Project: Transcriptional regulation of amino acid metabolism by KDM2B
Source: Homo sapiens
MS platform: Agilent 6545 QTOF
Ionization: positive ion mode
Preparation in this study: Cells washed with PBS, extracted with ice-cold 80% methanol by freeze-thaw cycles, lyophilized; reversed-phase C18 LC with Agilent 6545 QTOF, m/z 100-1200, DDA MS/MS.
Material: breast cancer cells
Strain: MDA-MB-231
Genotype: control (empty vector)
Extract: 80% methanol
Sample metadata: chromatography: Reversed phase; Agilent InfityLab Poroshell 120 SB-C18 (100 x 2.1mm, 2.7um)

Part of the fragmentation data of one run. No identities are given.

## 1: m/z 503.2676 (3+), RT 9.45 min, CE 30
m/z | Int.
:-: | :-:
110.072 | 1.000
120.081 | 0.194
129.103 | 0.487
209.140 | 0.102
237.134 | 0.355
251.151 | 0.099
269.162 | 0.498
336.205 | 0.098
365.228 | 0.103
899.384 | 0.109
931.398 | 0.097
1027.483 | 0.069
1028.483 | 0.100
1126.547 | 0.072

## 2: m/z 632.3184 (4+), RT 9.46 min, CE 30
m/z | Int.
:-: | :-:
287.151 | 0.336
627.810 | 0.354
636.309 | 0.656
636.811 | 0.463
665.337 | 1.000
666.350 | 0.455
680.686 | 0.682
681.022 | 0.627
681.363 | 0.441
717.379 | 0.405
726.374 | 0.469
726.708 | 0.465
765.405 | 0.441
1020.521 | 0.341

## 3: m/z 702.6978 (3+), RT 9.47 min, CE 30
m/z | Int.
:-: | :-:
166.086 | 1.000
201.087 | 0.321
237.124 | 0.251
242.148 | 0.239
272.089 | 0.495
290.099 | 0.569
385.138 | 0.303
403.139 | 0.282
864.466 | 0.264
935.478 | 0.231
997.538 | 0.234
1235.658 | 0.345
1363.723 | 0.359
1364.727 | 0.244

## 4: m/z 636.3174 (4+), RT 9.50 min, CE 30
m/z | Int.
:-: | :-:
244.953 | 0.300
550.310 | 0.329
581.580 | 0.327
627.795 | 0.373
665.339 | 1.000
707.139 | 0.357
721.387 | 0.445
851.453 | 0.380
1833.516 | 0.321
2407.432 | 0.377

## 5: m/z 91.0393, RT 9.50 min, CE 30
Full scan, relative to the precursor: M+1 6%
m/z | Int.
:-: | :-:
58.034 | 0.090
59.031 | 0.429
65.039 | 0.043
70.066 | 0.041
72.082 | 1.000
72.884 | 0.040
73.046 | 0.261
77.041 | 0.204

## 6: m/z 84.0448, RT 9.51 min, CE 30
m/z | Int.
:-: | :-:
53.003 | 0.009
55.055 | 0.241
56.050 | 0.195
56.966 | 0.008
58.081 | 0.006
68.025 | 0.008
70.056 | 0.029
71.952 | 0.006
84.045 | 1.000

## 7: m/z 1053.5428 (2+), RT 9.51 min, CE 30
m/z | Int.
:-: | :-:
272.088 | 0.486
290.099 | 0.529
385.138 | 0.657
403.142 | 1.000
516.226 | 0.446
864.463 | 0.406
1053.554 | 0.811
1106.593 | 0.386
1235.657 | 0.607
1236.646 | 0.443
1363.717 | 0.940
1364.718 | 0.663
1462.814 | 0.412
1463.813 | 0.370

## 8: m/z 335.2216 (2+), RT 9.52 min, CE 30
m/z | Int.
:-: | :-:
73.029 | 0.082
80.055 | 0.162
87.045 | 0.080
89.060 | 1.000
102.068 | 0.204
116.071 | 0.039
124.081 | 0.134
133.086 | 0.709
146.094 | 0.067
155.098 | 0.086
177.113 | 0.190
217.063 | 0.166
220.043 | 0.069
317.094 | 0.030

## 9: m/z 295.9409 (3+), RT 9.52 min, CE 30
m/z | Int.
:-: | :-:
140.144 | 1.000
141.147 | 0.104
236.879 | 0.099
250.894 | 0.099
254.888 | 0.105
268.902 | 0.119
281.912 | 0.055
364.838 | 0.089
445.376 | 0.069
463.384 | 0.063
477.404 | 0.107
557.493 | 0.046
575.509 | 0.060
589.525 | 0.129

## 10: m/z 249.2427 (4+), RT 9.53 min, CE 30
m/z | Int.
:-: | :-:
70.113 | 0.208
73.066 | 0.061
140.144 | 1.000
161.097 | 0.137
204.137 | 0.148
235.962 | 0.069
302.280 | 0.149
358.343 | 0.171
358.845 | 0.082
464.420 | 0.264
465.425 | 0.069
576.545 | 0.165
577.544 | 0.068
603.561 | 0.065

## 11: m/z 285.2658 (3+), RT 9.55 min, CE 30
m/z | Int.
:-: | :-:
70.749 | 0.070
95.086 | 0.036
123.080 | 0.047
140.144 | 1.000
141.147 | 0.087
350.266 | 0.035
357.829 | 0.055
445.376 | 0.112
463.387 | 0.110
464.418 | 0.032
557.495 | 0.092
575.512 | 0.109
576.519 | 0.055
602.522 | 0.043

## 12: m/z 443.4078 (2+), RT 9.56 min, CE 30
m/z | Int.
:-: | :-:
140.144 | 1.000
141.147 | 0.053
443.411 | 0.028
445.375 | 0.026
463.384 | 0.031
575.509 | 0.038
584.506 | 0.049
602.523 | 0.089
603.519 | 0.032
696.633 | 0.079
714.655 | 0.129
715.656 | 0.044
746.676 | 0.052
747.683 | 0.026

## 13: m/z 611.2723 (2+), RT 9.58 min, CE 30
m/z | Int.
:-: | :-:
86.097 | 1.000
110.072 | 0.165
143.119 | 0.156
171.113 | 0.249
228.134 | 0.524
241.076 | 0.097
253.095 | 0.150
299.173 | 0.128
313.224 | 0.139
356.101 | 0.102
427.145 | 0.087
505.205 | 0.167
629.219 | 0.090
881.327 | 0.092

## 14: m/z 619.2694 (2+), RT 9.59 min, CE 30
m/z | Int.
:-: | :-:
86.097 | 1.000
110.072 | 0.060
143.117 | 0.149
171.113 | 0.203
228.135 | 0.330
253.093 | 0.082
313.225 | 0.082
505.205 | 0.107
608.215 | 0.078
679.254 | 0.086
762.281 | 0.061
833.321 | 0.060
897.315 | 0.080
1060.443 | 0.091

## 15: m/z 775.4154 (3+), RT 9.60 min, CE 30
m/z | Int.
:-: | :-:
225.122 | 0.978
243.134 | 0.626
859.423 | 0.825
864.441 | 0.510
864.922 | 0.524
920.967 | 0.838
921.471 | 0.945
921.978 | 0.444
985.016 | 0.819
985.516 | 1.000
986.011 | 0.482
1041.555 | 0.475
1042.064 | 0.647
1042.578 | 0.360

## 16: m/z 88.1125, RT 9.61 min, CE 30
m/z | Int.
:-: | :-:
56.050 | 0.053
68.050 | 0.021
69.071 | 0.044
70.066 | 1.000
71.069 | 0.030
72.045 | 0.037
72.999 | 0.089

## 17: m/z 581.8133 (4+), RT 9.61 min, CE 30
m/z | Int.
:-: | :-:
225.123 | 0.813
243.134 | 0.485
618.020 | 0.364
627.348 | 0.886
627.675 | 1.000
628.017 | 0.444
687.374 | 0.287
698.865 | 0.293
699.356 | 0.302
732.371 | 0.299
762.900 | 0.325
819.464 | 0.406
848.468 | 0.311
853.459 | 0.294

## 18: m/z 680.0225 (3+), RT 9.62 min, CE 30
m/z | Int.
:-: | :-:
227.102 | 0.217
734.878 | 0.200
748.887 | 0.310
770.410 | 0.399
770.897 | 0.461
784.389 | 0.397
784.910 | 0.300
883.459 | 0.721
883.953 | 1.000
884.453 | 0.463
897.435 | 0.789
897.952 | 0.835
898.433 | 0.639
909.470 | 0.206

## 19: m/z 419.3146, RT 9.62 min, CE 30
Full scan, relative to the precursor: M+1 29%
m/z | Int.
:-: | :-:
57.071 | 0.428
70.063 | 0.031
71.086 | 1.000
72.089 | 0.033
85.102 | 0.517
86.105 | 0.016
97.065 | 0.013
115.076 | 0.014
123.080 | 0.012
127.148 | 0.016
149.023 | 0.754
150.027 | 0.038
167.033 | 0.033
169.085 | 0.013

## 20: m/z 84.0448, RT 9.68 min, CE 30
m/z | Int.
:-: | :-:
53.039 | 0.009
55.055 | 0.272
56.050 | 0.207
71.952 | 0.012
84.045 | 1.000

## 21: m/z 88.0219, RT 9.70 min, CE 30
m/z | Int.
:-: | :-:
56.050 | 0.049
60.082 | 0.028
68.050 | 0.024
69.071 | 0.066
70.066 | 1.000
72.999 | 0.113

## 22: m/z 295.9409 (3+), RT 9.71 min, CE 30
m/z | Int.
:-: | :-:
140.144 | 1.000
141.147 | 0.100
236.878 | 0.154
250.895 | 0.130
254.887 | 0.111
268.903 | 0.152
281.912 | 0.051
364.838 | 0.065
445.375 | 0.054
463.384 | 0.057
477.407 | 0.111
557.506 | 0.052
575.509 | 0.050
589.523 | 0.148

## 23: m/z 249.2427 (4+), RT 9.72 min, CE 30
m/z | Int.
:-: | :-:
71.708 | 0.094
140.144 | 1.000
141.147 | 0.131
161.096 | 0.230
204.137 | 0.109
235.962 | 0.088
302.280 | 0.144
358.343 | 0.284
358.845 | 0.145
464.420 | 0.308
465.425 | 0.064
556.757 | 0.063
576.545 | 0.158
577.544 | 0.102

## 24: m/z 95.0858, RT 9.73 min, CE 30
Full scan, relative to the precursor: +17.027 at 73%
m/z | Int.
:-: | :-:
53.039 | 0.233
55.055 | 0.217
67.055 | 0.795
95.086 | 1.000

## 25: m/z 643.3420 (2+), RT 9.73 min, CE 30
m/z | Int.
:-: | :-:
129.102 | 0.217
130.065 | 0.088
155.080 | 0.067
159.091 | 0.081
169.133 | 1.000
170.137 | 0.078
183.150 | 0.085
197.127 | 0.285
216.135 | 0.177
312.155 | 0.412
316.185 | 0.060
397.246 | 0.070
861.437 | 0.078
1089.542 | 0.077

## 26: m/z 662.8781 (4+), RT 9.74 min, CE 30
m/z | Int.
:-: | :-:
245.185 | 0.388
262.117 | 0.235
366.210 | 0.298
460.222 | 0.277
470.253 | 0.306
559.295 | 0.217
609.820 | 0.346
610.310 | 0.337
688.384 | 0.220
731.410 | 0.820
759.414 | 1.000
760.408 | 0.305
887.514 | 0.321
1087.634 | 0.252

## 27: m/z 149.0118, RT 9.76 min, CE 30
m/z | Int.
:-: | :-:
54.012 | 0.197
84.960 | 1.000
105.935 | 0.190
111.023 | 0.266
125.003 | 0.169

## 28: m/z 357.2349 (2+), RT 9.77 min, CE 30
m/z | Int.
:-: | :-:
71.086 | 0.053
73.029 | 0.076
80.055 | 0.184
87.044 | 0.056
89.061 | 1.000
90.064 | 0.033
102.068 | 0.207
117.074 | 0.036
124.081 | 0.165
133.087 | 0.766
146.094 | 0.054
155.098 | 0.072
177.113 | 0.222
263.018 | 0.066

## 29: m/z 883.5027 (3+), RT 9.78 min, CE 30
m/z | Int.
:-: | :-:
185.164 | 0.269
470.262 | 0.237
538.800 | 0.385
609.822 | 0.631
610.325 | 0.471
659.357 | 0.320
700.867 | 0.236
731.413 | 0.414
759.413 | 1.000
760.428 | 0.371
887.530 | 0.249
1087.634 | 0.318
1218.618 | 0.355
1219.627 | 0.266

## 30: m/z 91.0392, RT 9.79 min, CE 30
m/z | Int.
:-: | :-:
59.031 | 0.668
65.039 | 0.075
70.066 | 0.071
72.082 | 1.000
73.046 | 0.316
77.041 | 0.195

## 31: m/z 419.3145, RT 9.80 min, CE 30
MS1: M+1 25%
m/z | Int.
:-: | :-:
57.071 | 0.433
58.074 | 0.015
71.086 | 1.000
72.089 | 0.024
85.102 | 0.526
86.105 | 0.019
88.076 | 0.012
97.065 | 0.010
127.148 | 0.015
149.023 | 0.822
150.027 | 0.032
167.034 | 0.038

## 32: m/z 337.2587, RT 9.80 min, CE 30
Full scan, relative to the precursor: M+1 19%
m/z | Int.
:-: | :-:
209.128 | 0.018
292.201 | 1.000
293.203 | 0.087

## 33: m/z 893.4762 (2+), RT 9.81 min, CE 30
m/z | Int.
:-: | :-:
185.165 | 0.454
213.159 | 0.233
216.097 | 0.225
270.107 | 0.547
389.184 | 0.506
417.173 | 0.332
1123.646 | 1.000
1124.645 | 0.541
1145.610 | 0.503
1146.600 | 0.276
1151.669 | 0.583
1152.669 | 0.318
1420.758 | 0.328
1540.838 | 0.233

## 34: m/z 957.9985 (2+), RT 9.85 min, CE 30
m/z | Int.
:-: | :-:
185.164 | 0.398
216.096 | 0.301
235.094 | 0.396
270.108 | 0.396
389.185 | 0.403
417.174 | 0.285
1123.646 | 1.000
1124.647 | 0.600
1151.668 | 0.556
1152.657 | 0.527
1274.622 | 0.516
1275.661 | 0.336
1420.758 | 0.323
1539.856 | 0.318

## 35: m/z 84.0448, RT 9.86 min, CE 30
m/z | Int.
:-: | :-:
53.039 | 0.010
55.055 | 0.230
56.050 | 0.176
71.941 | 0.006
84.045 | 1.000

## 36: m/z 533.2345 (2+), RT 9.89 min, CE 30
m/z | Int.
:-: | :-:
86.097 | 0.546
87.056 | 0.230
88.040 | 0.266
114.055 | 0.336
133.060 | 0.970
136.076 | 0.462
159.091 | 1.000
231.061 | 0.309
244.108 | 0.296
248.088 | 0.255
349.150 | 0.258
357.156 | 0.268
358.150 | 0.337
542.234 | 0.437

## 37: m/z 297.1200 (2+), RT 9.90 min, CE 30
m/z | Int.
:-: | :-:
58.066 | 1.000
71.798 | 0.246
86.061 | 0.762
129.554 | 0.278
138.559 | 0.297
140.144 | 0.542
161.066 | 0.256
165.546 | 0.212
187.560 | 0.672
209.574 | 0.677
231.585 | 0.380
233.070 | 0.319
277.095 | 0.466
321.122 | 0.314

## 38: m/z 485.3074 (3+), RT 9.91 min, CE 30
m/z | Int.
:-: | :-:
123.117 | 0.184
129.102 | 0.289
199.181 | 0.300
374.023 | 0.448
392.033 | 0.253
556.346 | 0.334
589.359 | 0.968
590.365 | 0.288
688.439 | 1.000
689.430 | 0.353
801.521 | 0.263
1087.839 | 0.207

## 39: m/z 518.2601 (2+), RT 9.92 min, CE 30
m/z | Int.
:-: | :-:
72.082 | 0.155
129.102 | 1.000
130.065 | 0.282
132.080 | 0.163
136.076 | 0.319
159.091 | 0.962
160.095 | 0.128
170.061 | 0.590
226.154 | 0.957
260.196 | 0.230
285.085 | 0.226
357.252 | 0.769
400.115 | 0.231
535.177 | 0.212

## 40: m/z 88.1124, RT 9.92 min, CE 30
m/z | Int.
:-: | :-:
56.050 | 0.033
60.082 | 0.025
68.050 | 0.024
69.071 | 0.034
70.066 | 1.000
71.069 | 0.025
72.045 | 0.027
72.999 | 0.096

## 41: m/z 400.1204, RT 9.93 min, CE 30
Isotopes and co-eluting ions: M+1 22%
m/z | Int.
:-: | :-:
52.050 | 0.019
58.066 | 0.040
88.076 | 0.023
92.092 | 0.019
112.124 | 0.023
129.055 | 0.020
140.144 | 0.028
150.197 | 0.018
205.123 | 0.019
261.022 | 0.613
262.024 | 0.062
274.096 | 0.025
355.065 | 1.000
356.064 | 0.103

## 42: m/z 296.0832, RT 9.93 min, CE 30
m/z | Int.
:-: | :-:
58.066 | 0.147
59.050 | 0.040
111.044 | 0.023
140.144 | 0.078
158.117 | 0.028
201.863 | 0.028
219.875 | 0.025
237.034 | 0.093
255.046 | 0.020
255.891 | 0.017
265.868 | 0.032
278.073 | 1.000
279.078 | 0.080
296.086 | 0.601

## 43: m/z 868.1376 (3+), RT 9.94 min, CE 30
m/z | Int.
:-: | :-:
186.124 | 0.289
195.076 | 0.237
213.088 | 0.233
230.114 | 1.000
242.148 | 0.398
341.145 | 0.526
358.169 | 0.636
472.238 | 0.810
906.479 | 0.269
1005.564 | 0.341
1104.633 | 0.524
1105.611 | 0.361
1575.837 | 0.318
1576.844 | 0.324

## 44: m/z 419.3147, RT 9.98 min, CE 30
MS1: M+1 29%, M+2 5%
m/z | Int.
:-: | :-:
57.071 | 0.416
58.074 | 0.010
71.086 | 1.000
72.090 | 0.029
85.102 | 0.525
86.105 | 0.018
97.065 | 0.016
115.075 | 0.011
127.148 | 0.014
149.023 | 0.831
150.028 | 0.038
167.033 | 0.030
169.085 | 0.016

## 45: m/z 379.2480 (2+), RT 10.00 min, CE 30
m/z | Int.
:-: | :-:
73.029 | 0.059
80.055 | 0.167
87.044 | 0.060
89.061 | 1.000
90.064 | 0.035
102.068 | 0.206
111.073 | 0.031
124.081 | 0.099
131.071 | 0.036
133.087 | 0.701
146.094 | 0.062
155.099 | 0.064
177.113 | 0.219
221.139 | 0.043

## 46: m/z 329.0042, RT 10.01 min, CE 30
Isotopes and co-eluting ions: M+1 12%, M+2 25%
m/z | Int.
:-: | :-:
57.071 | 0.013
58.066 | 0.016
59.050 | 0.016
75.026 | 0.026
79.888 | 0.013
81.071 | 0.013
98.985 | 1.000
103.058 | 0.014
113.060 | 0.017
169.085 | 0.042
174.993 | 0.106
176.988 | 0.045
185.081 | 0.015
194.082 | 0.019

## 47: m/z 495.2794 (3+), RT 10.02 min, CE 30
m/z | Int.
:-: | :-:
120.081 | 1.000
129.102 | 0.571
134.046 | 0.129
225.122 | 0.174
281.114 | 0.110
410.760 | 0.107
481.295 | 0.207
545.819 | 0.186
588.370 | 0.129
607.333 | 0.105
677.885 | 0.121
887.430 | 0.233
888.433 | 0.148
1000.506 | 0.152

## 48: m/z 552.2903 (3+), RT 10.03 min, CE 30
m/z | Int.
:-: | :-:
120.081 | 1.000
121.084 | 0.067
129.103 | 0.152
156.077 | 0.068
209.141 | 0.083
233.164 | 0.369
237.135 | 0.191
251.152 | 0.086
269.163 | 0.447
365.228 | 0.070
625.381 | 0.069
800.311 | 0.066
931.422 | 0.099
1140.552 | 0.068

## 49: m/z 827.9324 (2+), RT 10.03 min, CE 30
m/z | Int.
:-: | :-:
120.081 | 0.236
129.102 | 0.738
233.164 | 0.306
237.135 | 0.273
251.152 | 0.172
269.163 | 1.000
270.163 | 0.125
488.321 | 0.253
625.385 | 0.121
800.319 | 0.148
899.379 | 0.219
931.425 | 0.115
1167.546 | 0.186
1287.614 | 0.121

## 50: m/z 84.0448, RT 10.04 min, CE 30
m/z | Int.
:-: | :-:
53.003 | 0.008
55.055 | 0.265
56.050 | 0.204
56.966 | 0.006
68.025 | 0.009
72.938 | 0.006
84.045 | 1.000

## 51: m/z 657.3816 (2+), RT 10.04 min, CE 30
m/z | Int.
:-: | :-:
169.133 | 0.833
197.128 | 0.791
242.148 | 0.198
302.171 | 0.697
325.188 | 0.316
327.238 | 0.160
438.268 | 0.344
703.391 | 0.257
774.466 | 0.404
802.449 | 0.368
984.596 | 1.000
985.578 | 0.411
1012.599 | 0.596
1013.599 | 0.273

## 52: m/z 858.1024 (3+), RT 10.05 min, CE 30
m/z | Int.
:-: | :-:
212.103 | 0.221
216.099 | 0.246
231.111 | 0.195
233.164 | 1.000
234.167 | 0.164
261.160 | 0.421
276.135 | 0.661
277.119 | 0.500
313.152 | 0.166
518.817 | 0.364
532.813 | 0.170
632.868 | 0.162
691.391 | 0.175
804.477 | 0.206

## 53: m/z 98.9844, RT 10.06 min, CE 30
m/z | Int.
:-: | :-:
55.055 | 0.010
58.029 | 0.008
70.066 | 0.011
71.050 | 0.011
71.932 | 0.009
83.086 | 0.013
98.985 | 1.000

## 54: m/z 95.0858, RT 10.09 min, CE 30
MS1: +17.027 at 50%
m/z | Int.
:-: | :-:
53.039 | 0.253
55.055 | 0.239
67.055 | 0.727
95.086 | 1.000

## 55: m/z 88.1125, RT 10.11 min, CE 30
m/z | Int.
:-: | :-:
56.050 | 0.048
60.082 | 0.028
68.050 | 0.020
69.071 | 0.027
70.066 | 1.000
72.045 | 0.034
72.999 | 0.096

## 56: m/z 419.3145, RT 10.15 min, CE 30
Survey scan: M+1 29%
m/z | Int.
:-: | :-:
57.071 | 0.404
71.086 | 1.000
72.089 | 0.035
85.102 | 0.552
86.105 | 0.021
97.065 | 0.017
115.076 | 0.011
123.082 | 0.011
127.149 | 0.011
149.023 | 0.832
150.027 | 0.035
167.035 | 0.032
169.087 | 0.015
192.034 | 0.012

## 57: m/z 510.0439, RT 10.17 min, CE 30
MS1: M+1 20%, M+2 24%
m/z | Int.
:-: | :-:
186.979 | 0.160
192.011 | 0.157
217.043 | 0.185
222.982 | 0.358
240.991 | 0.665
243.023 | 0.158
254.969 | 0.196
260.025 | 0.198
271.015 | 0.107
284.062 | 0.605
285.067 | 0.256
289.029 | 1.000
300.958 | 0.176
307.041 | 0.203

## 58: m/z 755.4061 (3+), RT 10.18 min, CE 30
m/z | Int.
:-: | :-:
172.071 | 0.185
235.145 | 1.000
236.148 | 0.223
260.160 | 0.109
263.139 | 0.250
285.154 | 0.175
386.202 | 0.126
1002.038 | 0.142
1002.550 | 0.150
1133.614 | 0.187
1134.587 | 0.135
1261.687 | 0.201
1503.813 | 0.236
1504.819 | 0.201

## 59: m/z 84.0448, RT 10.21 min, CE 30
m/z | Int.
:-: | :-:
53.039 | 0.008
55.055 | 0.271
56.050 | 0.214
71.952 | 0.008
84.045 | 1.000

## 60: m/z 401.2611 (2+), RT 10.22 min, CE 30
m/z | Int.
:-: | :-:
73.029 | 0.104
80.055 | 0.204
87.044 | 0.078
89.060 | 1.000
90.064 | 0.032
102.068 | 0.191
124.081 | 0.231
124.582 | 0.037
131.071 | 0.037
133.086 | 0.771
146.094 | 0.045
155.098 | 0.122
177.113 | 0.265
221.139 | 0.036
